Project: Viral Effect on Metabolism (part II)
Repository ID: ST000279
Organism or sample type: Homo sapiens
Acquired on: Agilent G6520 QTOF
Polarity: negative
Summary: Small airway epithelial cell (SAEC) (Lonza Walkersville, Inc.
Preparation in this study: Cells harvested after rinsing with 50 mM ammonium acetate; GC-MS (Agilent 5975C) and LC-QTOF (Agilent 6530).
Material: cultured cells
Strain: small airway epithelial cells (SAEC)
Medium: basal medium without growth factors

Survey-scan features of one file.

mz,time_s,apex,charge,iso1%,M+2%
157.012,384,1.3e3,-,-,-
244.990,384,1.1e3,-,-,-
347.011,385,1.1e3,-,-,-
339.033,386,2.5e3,-,-,-
318.148,386,1.1e3,-,-,-
115.076,387,2.8e3,-,-,-
377.085,387,1.4e3,-,-,-
257.239,387,1.1e3,-,-,-
138.942,389,1.9e3,-,-,-
257.044,389,1.8e3,-,-,-
188.939,389,1.7e3,-,-,-
271.020,389,1.4e3,-,-,-
165.026,389,1.1e3,-,-,-
276.048,390,1.2e3,-,-,-
232.924,391,1.3e3,-,-,-
291.097,391,1.2e3,-,-,-
530.965,391,1.2e3,-,-,-
347.085,391,1.1e3,-,-,-
316.064,392,1.2e3,-,-,-
210.920,394,1.1e3,-,-,-
235.045,394,1.0e3,-,-,-
465.105,395,1.5e3,-,-,-
212.074,395,1.0e3,-,-,-
156.951,395,1.0e3,-,-,-
327.018,396,2.2e3,-,-,-
248.049,396,1.8e3,-,-,-
293.178,397,1.2e3,-,-,-
341.024,399,1.4e3,-,-,-
303.049,399,1.2e3,-,-,-
181.066,399,1.1e3,-,-,-
134.973,402,1.3e3,-,-,-
233.002,403,2.5e3,-,-,-
318.148,403,1.4e3,-,-,-
258.921,403,1.3e3,-,-,-
275.107,404,1.8e3,-,-,-
344.992,404,1.4e3,-,-,-
305.034,405,2.1e3,-,-,-
211.066,406,2.7e3,-,-,-
327.017,406,1.8e3,-,-,-
242.178,406,1.2e3,-,-,-
